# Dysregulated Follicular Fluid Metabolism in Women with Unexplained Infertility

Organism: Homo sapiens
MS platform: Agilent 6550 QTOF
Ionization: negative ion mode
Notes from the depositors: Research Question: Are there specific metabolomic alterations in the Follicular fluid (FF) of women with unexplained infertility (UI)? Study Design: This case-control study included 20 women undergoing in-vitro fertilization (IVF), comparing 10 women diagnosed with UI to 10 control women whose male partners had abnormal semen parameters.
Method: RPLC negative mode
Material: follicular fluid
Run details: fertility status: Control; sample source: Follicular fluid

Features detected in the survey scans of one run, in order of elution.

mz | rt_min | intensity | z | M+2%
166.9157 | 22.44 | 6.8e2 | - | -
217.8438 | 22.44 | 5.1e2 | - | -
260.7816 | 22.46 | 7.3e2 | - | -
180.9741 | 22.46 | 7.2e2 | - | -
160.9110 | 22.46 | 6.6e2 | - | -
236.9858 | 22.46 | 3.6e2 | - | -
156.9469 | 22.47 | 1.3e3 | - | -
254.9809 | 22.47 | 5.5e2 | - | -
154.9459 | 22.49 | 1.0e3 | - | -
141.8649 | 22.49 | 7.9e2 | - | -
180.9670 | 22.49 | 7.3e2 | - | -
180.9846 | 22.49 | 6.1e2 | - | -
348.8822 | 22.49 | 5.5e2 | - | -
202.7989 | 22.49 | 4.3e2 | - | -
300.9871 | 22.49 | 4.2e2 | - | -
190.8829 | 22.49 | 3.9e2 | - | -
130.9212 | 22.49 | 3.5e2 | - | -
223.8347 | 22.51 | 1.3e3 | - | -
268.7933 | 22.51 | 6.6e2 | - | -
262.9860 | 22.51 | 3.6e2 | - | -
224.9883 | 22.51 | 2.8e2 | - | -
122.8898 | 22.52 | 7.7e2 | - | -
232.9237 | 22.52 | 7.0e2 | - | -
242.9802 | 22.52 | 6.0e2 | - | -
270.8568 | 22.52 | 3.9e2 | - | -
214.9892 | 22.52 | 3.1e2 | - | -
200.9162 | 22.54 | 9.9e2 | - | -
254.9342 | 22.54 | 5.7e2 | - | -
229.8665 | 22.54 | 4.0e2 | - | -
184.9458 | 22.56 | 1.4e3 | - | -
406.8940 | 22.56 | 7.2e2 | - | -
246.9222 | 22.56 | 5.2e2 | - | -
272.8993 | 22.56 | 4.9e2 | - | -
315.8271 | 22.57 | 5.9e2 | - | -
165.8330 | 22.57 | 3.8e2 | - | -
212.8912 | 22.57 | 3.2e2 | - | -
254.7642 | 22.59 | 5.6e2 | - | -
185.8720 | 22.59 | 5.1e2 | - | -
230.9836 | 22.59 | 4.9e2 | - | -
192.8828 | 22.59 | 4.9e2 | - | -
265.8416 | 22.59 | 4.1e2 | - | -
202.8235 | 22.59 | 4.1e2 | - | -
120.9341 | 22.59 | 3.5e2 | - | -
135.8925 | 22.59 | 3.5e2 | - | -
112.9016 | 22.64 | 5.2e2 | - | -
202.7957 | 22.66 | 6.4e2 | - | -
170.9850 | 22.66 | 5.0e2 | - | -
218.9227 | 22.67 | 7.9e2 | - | -
222.8410 | 22.67 | 4.8e2 | - | -
228.9835 | 22.67 | 3.9e2 | - | -
144.9422 | 22.67 | 3.7e2 | - | -
302.9828 | 22.67 | 3.4e2 | - | -
155.9065 | 22.67 | 3.3e2 | - | -
326.9843 | 22.67 | 2.7e2 | - | -
143.8832 | 22.69 | 1.1e3 | - | -
121.0253 | 22.69 | 3.9e2 | - | -
181.8926 | 22.69 | 3.2e2 | - | -
259.8048 | 22.71 | 9.7e2 | - | -
154.9542 | 22.71 | 8.0e2 | - | -
116.9917 | 22.71 | 6.2e2 | - | -
230.9800 | 22.71 | 5.2e2 | - | -
411.6424 | 22.71 | 3.3e2 | - | -
246.9213 | 22.72 | 6.5e2 | - | -
178.9717 | 22.72 | 5.6e2 | - | -
124.8873 | 22.72 | 4.4e2 | - | -
348.8762 | 22.72 | 4.3e2 | - | -
332.9110 | 22.72 | 3.6e2 | - | -
266.7971 | 22.74 | 5.8e2 | - | -
218.9827 | 22.74 | 4.0e2 | - | -
242.9828 | 22.76 | 6.9e2 | - | -
170.9820 | 22.76 | 5.2e2 | - | -
177.8403 | 22.76 | 5.2e2 | - | -
202.9566 | 22.76 | 5.1e2 | - | -
170.8811 | 22.76 | 4.4e2 | - | -
168.9870 | 22.76 | 3.3e2 | - | -
154.9497 | 22.77 | 1.1e3 | - | -
346.8833 | 22.77 | 9.7e2 | - | -
220.8389 | 22.77 | 9.0e2 | - | -
176.9136 | 22.77 | 5.0e2 | - | -
252.8963 | 22.77 | 4.8e2 | - | -
265.8456 | 22.77 | 4.6e2 | - | -
358.9879 | 22.77 | 2.6e2 | - | -
280.9328 | 22.79 | 6.8e2 | - | -
210.9444 | 22.79 | 5.9e2 | - | -
159.8470 | 22.83 | 5.8e2 | - | -
156.9506 | 22.88 | 1.4e3 | - | -
232.9252 | 22.88 | 6.6e2 | - | -
170.8291 | 22.88 | 4.4e2 | - | -
181.8346 | 22.88 | 3.2e2 | - | -
112.9822 | 22.89 | 5.8e2 | - | -
204.9850 | 22.89 | 5.7e2 | - | -
260.9253 | 22.89 | 4.2e2 | - | -
332.9082 | 22.89 | 4.0e2 | - | -
256.8171 | 22.91 | 5.6e2 | - | -
176.9158 | 22.91 | 3.8e2 | - | -
310.9097 | 22.93 | 4.1e2 | - | -
208.9274 | 22.94 | 4.6e2 | - | -
